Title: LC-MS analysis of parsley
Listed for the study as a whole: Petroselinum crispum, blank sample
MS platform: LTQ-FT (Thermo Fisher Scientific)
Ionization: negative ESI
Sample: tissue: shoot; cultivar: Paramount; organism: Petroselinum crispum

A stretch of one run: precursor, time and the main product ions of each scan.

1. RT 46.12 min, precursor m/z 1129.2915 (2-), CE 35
data <- data.frame(x = c(431.303, 432.299, 563.128, 564.145, 565.309, 843.971, 1110.599),
  int = c(1, 4, 78, 100, 5, 1, 1))

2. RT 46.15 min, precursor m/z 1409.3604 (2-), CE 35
data <- data.frame(x = c(1314.206),
  int = c(100))

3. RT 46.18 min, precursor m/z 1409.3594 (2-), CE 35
data <- data.frame(x = c(1213.145),
  int = c(100))

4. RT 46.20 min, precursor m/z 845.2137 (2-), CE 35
data <- data.frame(x = c(337.238, 345.179, 346.640, 507.006, 507.612, 525.686, 652.242, 665.447, 667.193, 668.447, 669.485, 670.586, 781.324, 783.389, 791.542, 809.615, 827.501, 828.452),
  int = c(4, 6, 3, 21, 7, 7, 6, 4, 5, 4, 51, 11, 4, 11, 5, 6, 100, 32))

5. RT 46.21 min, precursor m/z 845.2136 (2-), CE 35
data <- data.frame(x = c(337.055, 345.158, 507.397, 508.315, 624.518, 665.614, 669.527, 670.445, 683.621, 709.109, 728.593, 739.575, 765.594, 783.444, 785.495, 825.466, 827.390, 828.510),
  int = c(2, 5, 20, 4, 2, 2, 24, 7, 4, 7, 3, 2, 5, 10, 3, 2, 100, 24))

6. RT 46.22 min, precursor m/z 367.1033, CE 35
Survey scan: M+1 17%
data <- data.frame(x = c(117.123, 119.037, 160.979, 163.050, 203.056, 307.163, 323.243),
  int = c(4, 100, 4, 47, 5, 20, 2))

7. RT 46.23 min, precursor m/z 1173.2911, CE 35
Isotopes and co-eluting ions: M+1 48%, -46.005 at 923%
data <- data.frame(x = c(1129.012),
  int = c(100))

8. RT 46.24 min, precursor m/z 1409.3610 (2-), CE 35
data <- data.frame(x = c(1217.079),
  int = c(100))

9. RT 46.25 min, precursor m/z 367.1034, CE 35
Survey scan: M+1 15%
data <- data.frame(x = c(117.096, 119.038, 157.180, 161.075, 162.943, 185.052, 203.126, 235.284, 307.122, 310.215),
  int = c(3, 100, 1, 5, 44, 1, 11, 1, 25, 2))

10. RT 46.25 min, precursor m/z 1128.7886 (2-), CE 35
data <- data.frame(x = c(431.141, 563.131, 564.247),
  int = c(2, 100, 92))

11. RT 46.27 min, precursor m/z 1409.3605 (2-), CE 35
data <- data.frame(x = c(1229.738),
  int = c(100))

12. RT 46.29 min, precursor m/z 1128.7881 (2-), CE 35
data <- data.frame(x = c(431.227, 563.238, 564.208),
  int = c(2, 100, 89))

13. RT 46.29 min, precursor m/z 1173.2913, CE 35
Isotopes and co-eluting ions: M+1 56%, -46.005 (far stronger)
data <- data.frame(x = c(564.206, 844.104, 886.977, 990.618, 1153.900),
  int = c(31, 41, 70, 100, 41))

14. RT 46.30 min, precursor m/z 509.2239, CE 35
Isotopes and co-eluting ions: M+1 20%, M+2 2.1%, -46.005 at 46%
data <- data.frame(x = c(162.872, 175.167, 193.014, 235.131, 265.041, 328.032, 337.061, 355.032, 448.358, 449.534, 465.235, 466.469, 467.412, 490.332, 491.554, 494.073),
  int = c(19, 22, 100, 20, 11, 33, 58, 18, 79, 62, 45, 52, 19, 25, 67, 45))

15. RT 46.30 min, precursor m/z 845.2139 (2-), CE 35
data <- data.frame(x = c(269.028, 455.399, 507.541, 508.303, 546.469, 579.573, 668.495, 669.279, 670.389, 684.325, 728.482, 752.339, 756.050, 786.623, 802.109, 810.294, 814.221, 828.493),
  int = c(7, 16, 25, 26, 5, 4, 7, 6, 50, 5, 6, 6, 7, 6, 6, 27, 6, 100))

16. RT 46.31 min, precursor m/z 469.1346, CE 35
data <- data.frame(x = c(160.994, 163.068, 305.202, 325.055, 367.085, 407.180),
  int = c(2, 8, 6, 100, 26, 5))

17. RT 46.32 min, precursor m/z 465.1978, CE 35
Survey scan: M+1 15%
data <- data.frame(x = c(148.966, 156.899, 160.911, 175.009, 196.945, 233.112, 289.199, 293.094, 303.352, 331.279, 333.213, 335.089, 336.901, 385.156, 403.180, 405.213, 429.284, 447.313),
  int = c(3, 9, 27, 34, 2, 7, 18, 5, 19, 11, 69, 33, 2, 4, 21, 43, 7, 100))

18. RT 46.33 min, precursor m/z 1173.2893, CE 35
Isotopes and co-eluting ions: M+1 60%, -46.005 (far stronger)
data <- data.frame(x = c(1112.630, 1130.744),
  int = c(55, 100))

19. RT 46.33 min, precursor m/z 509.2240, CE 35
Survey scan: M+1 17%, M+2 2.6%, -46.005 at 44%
data <- data.frame(x = c(192.997, 235.161, 284.982, 337.155, 345.115, 355.031, 365.256, 448.319, 459.653, 465.447, 466.156, 473.714, 481.487, 489.854, 491.427, 494.412),
  int = c(100, 13, 5, 94, 5, 6, 5, 43, 5, 4, 7, 7, 15, 8, 66, 33))

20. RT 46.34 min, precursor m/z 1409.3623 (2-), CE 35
data <- data.frame(x = c(846.156, 1087.006, 1365.789, 1366.766),
  int = c(48, 45, 67, 100))

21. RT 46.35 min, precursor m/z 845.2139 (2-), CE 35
data <- data.frame(x = c(314.153, 344.631, 346.068, 399.119, 486.335, 563.217, 576.534, 670.233, 684.331, 771.472, 784.568, 802.058, 803.545, 828.388, 829.498, 1126.354, 1127.340, 1128.667),
  int = c(7, 8, 9, 15, 5, 6, 5, 51, 15, 5, 12, 12, 6, 100, 8, 10, 11, 11))

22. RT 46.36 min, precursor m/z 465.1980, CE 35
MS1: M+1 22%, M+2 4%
data <- data.frame(x = c(156.950, 158.908, 161.009, 175.075, 232.978, 289.219, 293.143, 302.069, 303.223, 331.158, 332.158, 333.257, 335.012, 347.341, 403.166, 405.237, 429.339, 447.343),
  int = c(8, 4, 17, 18, 4, 9, 4, 4, 15, 11, 22, 62, 21, 6, 8, 30, 4, 100))

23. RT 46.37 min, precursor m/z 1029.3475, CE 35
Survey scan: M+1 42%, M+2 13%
data <- data.frame(x = c(465.476, 781.321, 817.332, 840.221, 969.563, 985.246),
  int = c(31, 26, 35, 26, 18, 100))

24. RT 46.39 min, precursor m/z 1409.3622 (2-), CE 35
data <- data.frame(x = c(764.417, 1233.734, 1392.168),
  int = c(100, 77, 59))

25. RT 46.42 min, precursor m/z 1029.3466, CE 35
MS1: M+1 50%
data <- data.frame(x = c(636.550, 853.379, 941.632, 1010.631),
  int = c(100, 40, 30, 28))

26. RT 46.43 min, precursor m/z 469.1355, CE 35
data <- data.frame(x = c(152.815, 154.127, 160.964, 163.055, 203.054, 305.145, 315.283, 325.210, 335.336, 337.058, 359.341, 367.212, 387.405, 406.977, 409.056, 427.450, 450.313, 451.218),
  int = c(2, 2, 1, 9, 2, 18, 2, 100, 3, 1, 3, 18, 1, 6, 6, 2, 5, 3))

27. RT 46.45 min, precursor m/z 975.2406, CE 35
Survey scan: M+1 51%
data <- data.frame(x = c(417.267, 503.522, 505.539, 511.179, 625.615, 637.357, 667.264, 798.472, 799.390, 843.583, 885.540, 887.518, 895.548, 913.375, 914.378, 945.565, 956.500, 957.498),
  int = c(12, 4, 6, 7, 8, 11, 21, 18, 76, 15, 7, 5, 20, 21, 7, 4, 100, 72))

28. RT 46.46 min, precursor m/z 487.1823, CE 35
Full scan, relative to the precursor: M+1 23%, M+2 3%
data <- data.frame(x = c(149.074, 157.018, 161.017, 173.040, 175.035, 190.891, 193.062, 235.112, 325.120, 337.137, 355.264, 369.241, 399.137, 417.215, 425.240, 427.270, 451.240, 469.263),
  int = c(11, 15, 11, 12, 35, 9, 13, 10, 19, 10, 14, 16, 87, 13, 13, 65, 10, 100))

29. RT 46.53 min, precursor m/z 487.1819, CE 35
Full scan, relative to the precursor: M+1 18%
data <- data.frame(x = c(156.875, 160.891, 173.048, 174.986, 193.047, 272.155, 275.158, 307.284, 313.186, 325.143, 355.241, 369.191, 399.239, 417.233, 425.290, 427.129, 443.195, 469.196),
  int = c(8, 8, 17, 25, 16, 6, 8, 6, 14, 19, 9, 11, 61, 8, 11, 53, 19, 100))

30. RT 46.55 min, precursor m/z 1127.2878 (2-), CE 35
data <- data.frame(x = c(392.161, 431.225, 496.328, 563.235, 567.273, 704.622, 857.417, 879.602, 887.081, 951.366, 1047.418, 1065.519, 1083.369, 1108.208, 1108.998, 1109.629),
  int = c(3, 3, 2, 100, 6, 4, 3, 6, 2, 6, 6, 8, 10, 3, 7, 4))

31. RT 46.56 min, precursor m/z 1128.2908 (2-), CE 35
data <- data.frame(x = c(563.254, 564.109, 699.871, 707.367, 719.796, 754.226, 786.583, 858.173, 929.546, 984.612, 1065.599, 1066.602, 1084.223, 1109.543, 1110.369),
  int = c(100, 43, 3, 5, 4, 4, 4, 4, 3, 6, 6, 4, 4, 6, 2))

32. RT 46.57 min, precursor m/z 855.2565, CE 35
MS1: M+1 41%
data <- data.frame(x = c(431.077, 537.117, 598.491, 632.027, 644.018, 680.293, 694.168, 714.144, 768.500, 794.156, 795.481, 808.557, 812.243, 814.041, 824.447, 837.059, 838.143, 840.595),
  int = c(51, 33, 67, 44, 100, 37, 74, 88, 57, 58, 63, 49, 78, 36, 91, 45, 69, 39))

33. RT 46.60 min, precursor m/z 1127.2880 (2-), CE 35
data <- data.frame(x = c(507.253, 518.458, 563.172, 587.311, 626.852, 770.802, 933.290, 947.654, 949.434, 951.430, 997.256, 1041.486, 1083.209, 1109.474),
  int = c(6, 20, 100, 5, 7, 12, 5, 7, 5, 30, 4, 6, 11, 10))

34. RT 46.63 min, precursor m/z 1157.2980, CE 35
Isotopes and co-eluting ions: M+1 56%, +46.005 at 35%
data <- data.frame(x = c(563.267, 593.177, 638.654, 866.464, 932.658, 981.355, 1097.270, 1112.243),
  int = c(100, 42, 3, 8, 3, 5, 8, 4))

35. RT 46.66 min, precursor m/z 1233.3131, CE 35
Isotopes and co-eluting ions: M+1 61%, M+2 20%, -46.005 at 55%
data <- data.frame(x = c(601.189, 669.330, 751.231, 777.450, 814.935, 893.847, 894.818, 895.915, 907.954, 1070.552, 1108.893, 1161.516, 1173.694, 1189.364, 1213.370),
  int = c(62, 70, 20, 14, 33, 74, 58, 50, 18, 60, 28, 14, 21, 78, 100))

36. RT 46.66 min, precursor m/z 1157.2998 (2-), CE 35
data <- data.frame(x = c(431.213, 443.091, 539.425, 542.192, 563.313, 564.299, 593.212, 615.640, 840.522, 934.594, 981.840, 1096.112, 1100.461, 1112.417, 1113.266, 1125.444, 1138.017, 1138.940),
  int = c(3, 6, 2, 2, 100, 3, 30, 2, 3, 2, 2, 5, 6, 4, 3, 4, 4, 6))

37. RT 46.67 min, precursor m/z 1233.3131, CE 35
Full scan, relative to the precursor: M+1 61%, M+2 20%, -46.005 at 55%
data <- data.frame(x = c(650.312, 810.812, 1186.346, 1186.946, 1216.345),
  int = c(44, 52, 59, 68, 100))

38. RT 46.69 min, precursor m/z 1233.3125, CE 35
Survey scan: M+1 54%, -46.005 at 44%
data <- data.frame(x = c(807.075, 1146.202, 1213.135),
  int = c(45, 88, 100))

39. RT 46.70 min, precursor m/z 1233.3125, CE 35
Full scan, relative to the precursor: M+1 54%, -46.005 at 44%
data <- data.frame(x = c(700.145, 1108.268),
  int = c(45, 100))

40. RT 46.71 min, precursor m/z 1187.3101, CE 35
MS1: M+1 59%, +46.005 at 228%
data <- data.frame(x = c(461.190, 593.202, 893.014, 917.357, 933.308, 980.803, 998.987, 1006.289, 1067.616, 1079.850, 1086.426, 1141.478, 1142.302, 1143.290, 1154.386, 1168.598, 1169.488),
  int = c(7, 100, 4, 7, 2, 5, 5, 3, 4, 8, 6, 2, 4, 30, 7, 8, 6))

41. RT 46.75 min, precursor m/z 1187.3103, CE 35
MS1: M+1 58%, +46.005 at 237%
data <- data.frame(x = c(546.344, 593.279, 594.375, 623.359, 777.440, 894.274, 922.535, 949.497, 966.165, 1012.669, 1064.426, 1068.626, 1108.191, 1120.499, 1130.186, 1140.718, 1144.734, 1169.884),
  int = c(11, 37, 100, 7, 18, 33, 9, 22, 15, 13, 12, 19, 38, 14, 14, 19, 13, 19))

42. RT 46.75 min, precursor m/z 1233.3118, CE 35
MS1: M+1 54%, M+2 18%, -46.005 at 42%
data <- data.frame(x = c(511.381, 527.163, 628.367, 665.127, 960.220, 1044.444, 1081.268, 1190.479, 1191.160),
  int = c(13, 28, 47, 32, 60, 18, 13, 100, 36))

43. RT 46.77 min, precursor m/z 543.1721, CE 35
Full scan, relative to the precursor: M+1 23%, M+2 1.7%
data <- data.frame(x = c(157.046, 337.309, 359.139, 361.067, 377.175, 385.154, 403.185, 421.140, 483.264),
  int = c(1, 1, 2, 2, 2, 4, 30, 100, 2))

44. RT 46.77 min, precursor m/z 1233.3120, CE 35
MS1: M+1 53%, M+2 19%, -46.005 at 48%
data <- data.frame(x = c(713.337, 1089.444, 1093.345, 1159.478, 1190.735, 1198.266, 1204.437, 1217.297),
  int = c(50, 100, 35, 53, 39, 57, 50, 50))

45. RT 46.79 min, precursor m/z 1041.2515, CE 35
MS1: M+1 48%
data <- data.frame(x = c(447.411, 450.298, 485.444, 545.287, 593.070, 641.565, 661.235, 699.706, 819.615, 837.293, 863.283, 865.557, 878.783, 915.412, 989.444, 996.658, 1022.226, 1023.363),
  int = c(8, 18, 13, 26, 44, 9, 17, 15, 12, 12, 8, 14, 23, 26, 15, 40, 48, 100))

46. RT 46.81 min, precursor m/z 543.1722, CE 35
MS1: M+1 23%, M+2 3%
data <- data.frame(x = c(337.233, 343.248, 359.298, 361.290, 375.269, 377.125, 385.288, 403.184, 421.213, 483.116, 525.309),
  int = c(2, 1, 3, 1, 2, 2, 6, 33, 100, 1, 3))

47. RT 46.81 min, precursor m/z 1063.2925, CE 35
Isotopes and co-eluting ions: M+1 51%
data <- data.frame(x = c(438.984, 490.376, 521.176, 586.451, 615.322, 623.449, 644.988, 771.099, 849.094, 869.252, 887.013, 943.226, 1001.863, 1019.342, 1045.379),
  int = c(52, 15, 16, 60, 79, 24, 16, 27, 20, 31, 39, 19, 32, 88, 100))

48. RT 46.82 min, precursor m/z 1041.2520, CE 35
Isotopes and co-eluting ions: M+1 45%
data <- data.frame(x = c(487.339, 711.307, 733.154, 761.373, 865.394, 878.779, 879.571, 901.130, 903.698, 981.286, 993.218, 996.255, 997.716, 1005.278, 1009.340, 1021.951, 1022.906, 1023.717),
  int = c(4, 8, 4, 6, 100, 13, 8, 4, 15, 7, 9, 13, 33, 14, 17, 36, 12, 6))

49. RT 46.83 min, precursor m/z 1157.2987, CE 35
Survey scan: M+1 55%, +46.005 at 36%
data <- data.frame(x = c(543.947, 563.284, 564.071, 591.640, 592.756, 594.140, 652.254, 720.958, 733.633, 742.143, 981.470, 982.246, 994.373, 1114.225, 1140.580),
  int = c(6, 88, 100, 17, 37, 83, 13, 19, 13, 8, 54, 17, 7, 59, 49))

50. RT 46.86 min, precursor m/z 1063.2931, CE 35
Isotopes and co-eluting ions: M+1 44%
data <- data.frame(x = c(449.061, 499.381, 563.249, 622.256, 631.104, 648.749, 797.321, 869.388, 887.306, 901.398, 940.428, 945.436, 950.139, 1015.231, 1019.231, 1021.391, 1033.013, 1045.542),
  int = c(24, 7, 49, 10, 7, 18, 8, 25, 89, 43, 8, 11, 20, 10, 100, 15, 13, 37))

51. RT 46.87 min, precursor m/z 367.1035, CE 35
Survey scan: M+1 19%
data <- data.frame(x = c(119.046, 160.978, 163.018, 203.020, 205.231, 215.196, 217.082, 279.262, 280.793, 295.258, 307.006, 308.790, 321.325, 323.273, 325.267, 337.031, 349.287, 357.974),
  int = c(70, 1, 100, 7, 2, 2, 1, 1, 1, 3, 6, 2, 1, 4, 5, 3, 4, 1))

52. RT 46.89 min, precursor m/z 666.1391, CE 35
data <- data.frame(x = c(299.162, 311.028, 456.320, 471.385, 489.343, 490.289, 503.329, 507.435, 603.297, 604.836, 605.655, 606.498, 621.335, 622.253, 629.342, 630.382, 647.332, 648.343),
  int = c(4, 4, 4, 4, 100, 20, 4, 11, 5, 5, 6, 3, 6, 5, 6, 3, 59, 8))

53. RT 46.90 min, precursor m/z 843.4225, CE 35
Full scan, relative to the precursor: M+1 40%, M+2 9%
data <- data.frame(x = c(343.353, 487.325, 505.374, 665.427, 666.846, 667.513, 681.351, 707.510, 763.385, 781.421, 782.904, 783.583, 795.233, 799.149, 807.493, 813.563, 825.294, 826.364),
  int = c(3, 2, 16, 35, 4, 22, 4, 3, 3, 8, 5, 2, 3, 2, 4, 8, 100, 3))

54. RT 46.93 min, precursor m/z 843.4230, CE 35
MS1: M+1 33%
data <- data.frame(x = c(343.286, 487.387, 505.432, 649.430, 663.320, 664.499, 665.403, 666.583, 667.530, 681.265, 707.508, 763.422, 781.357, 783.463, 807.485, 813.486, 825.381, 826.459),
  int = c(6, 3, 23, 3, 2, 4, 29, 3, 28, 4, 2, 5, 8, 3, 4, 7, 100, 2))

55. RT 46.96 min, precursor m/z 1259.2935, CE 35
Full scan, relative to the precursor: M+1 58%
data <- data.frame(x = c(474.377, 1093.432, 1172.353, 1228.566, 1229.527, 1241.369),
  int = c(38, 100, 30, 30, 72, 96))

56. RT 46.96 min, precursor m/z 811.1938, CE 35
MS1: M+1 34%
data <- data.frame(x = c(635.453, 767.165),
  int = c(1, 100))

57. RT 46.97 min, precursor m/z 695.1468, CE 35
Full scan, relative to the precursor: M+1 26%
data <- data.frame(x = c(357.360, 362.299, 417.467, 453.297, 501.579, 517.751, 518.726, 519.436, 544.725, 563.112, 615.345, 633.964, 635.451, 646.204, 651.375, 665.355, 676.252, 677.377),
  int = c(30, 4, 4, 9, 7, 8, 18, 48, 5, 6, 9, 4, 7, 7, 16, 36, 35, 100))

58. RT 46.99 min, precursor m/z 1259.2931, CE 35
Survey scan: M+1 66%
data <- data.frame(x = c(593.258, 1097.113, 1214.370, 1215.557, 1241.083),
  int = c(40, 23, 25, 100, 35))

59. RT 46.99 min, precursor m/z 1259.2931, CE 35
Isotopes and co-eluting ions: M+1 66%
data <- data.frame(x = c(537.128, 565.130, 621.282, 1048.390, 1127.174, 1150.077, 1170.483, 1216.301),
  int = c(20, 58, 100, 54, 50, 37, 37, 41))

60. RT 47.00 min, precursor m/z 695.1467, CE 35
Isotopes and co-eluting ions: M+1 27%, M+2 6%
data <- data.frame(x = c(339.371, 357.384, 453.516, 468.085, 501.529, 519.230, 559.454, 578.910, 604.435, 615.370, 634.859, 635.496, 651.278, 659.394, 662.383, 665.232, 676.289, 677.359),
  int = c(4, 32, 5, 6, 4, 57, 5, 7, 4, 9, 10, 5, 50, 14, 8, 16, 23, 100))

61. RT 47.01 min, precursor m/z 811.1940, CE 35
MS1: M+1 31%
data <- data.frame(x = c(767.195),
  int = c(100))

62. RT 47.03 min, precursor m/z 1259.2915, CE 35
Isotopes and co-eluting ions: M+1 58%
data <- data.frame(x = c(418.486, 698.129, 772.178, 798.446, 881.263, 1224.483, 1242.117),
  int = c(52, 27, 29, 100, 20, 34, 43))

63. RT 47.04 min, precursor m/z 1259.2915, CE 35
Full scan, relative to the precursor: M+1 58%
data <- data.frame(x = c(918.777, 1085.149, 1099.148, 1157.369, 1174.547, 1242.899),
  int = c(100, 74, 45, 46, 43, 43))

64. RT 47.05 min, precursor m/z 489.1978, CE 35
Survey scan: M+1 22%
data <- data.frame(x = c(157.057, 172.966, 175.011, 193.000, 233.076, 235.145, 237.043, 283.698, 285.191, 327.197, 357.324, 371.125, 427.218, 429.278, 443.211, 445.129, 453.407, 471.320),
  int = c(12, 16, 27, 10, 8, 5, 6, 11, 30, 13, 6, 15, 8, 78, 61, 6, 9, 100))

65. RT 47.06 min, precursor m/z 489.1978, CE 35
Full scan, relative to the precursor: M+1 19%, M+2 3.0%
data <- data.frame(x = c(156.951, 173.088, 174.938, 193.020, 195.065, 215.131, 237.017, 284.063, 285.122, 309.230, 371.211, 409.277, 427.476, 429.252, 443.220, 444.864, 453.206, 471.290),
  int = c(9, 9, 32, 12, 6, 4, 6, 14, 25, 4, 16, 6, 8, 56, 11, 5, 11, 100))

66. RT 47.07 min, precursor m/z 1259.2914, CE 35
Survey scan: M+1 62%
data <- data.frame(x = c(847.687, 933.380, 1206.691, 1242.362),
  int = c(75, 83, 92, 100))

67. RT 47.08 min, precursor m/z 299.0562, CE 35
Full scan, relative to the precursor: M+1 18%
data <- data.frame(x = c(284.098),
  int = c(100))

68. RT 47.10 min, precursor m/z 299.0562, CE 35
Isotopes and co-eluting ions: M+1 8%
data <- data.frame(x = c(284.062),
  int = c(100))

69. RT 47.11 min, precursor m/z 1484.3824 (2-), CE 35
data <- data.frame(x = c(730.516, 1485.918),
  int = c(89, 100))

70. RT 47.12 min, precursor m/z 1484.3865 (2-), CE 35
data <- data.frame(x = c(1485.859),
  int = c(100))

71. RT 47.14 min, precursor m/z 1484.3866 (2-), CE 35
data <- data.frame(x = c(904.569, 1187.218, 1463.939),
  int = c(53, 23, 100))

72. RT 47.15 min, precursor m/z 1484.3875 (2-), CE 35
data <- data.frame(x = c(797.840),
  int = c(100))

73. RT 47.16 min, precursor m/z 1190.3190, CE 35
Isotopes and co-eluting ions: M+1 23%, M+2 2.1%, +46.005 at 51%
data <- data.frame(x = c(642.351, 995.438, 1072.681, 1124.970, 1146.338, 1172.547),
  int = c(52, 43, 25, 71, 53, 100))

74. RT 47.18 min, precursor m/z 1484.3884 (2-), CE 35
data <- data.frame(x = c(1463.763),
  int = c(100))
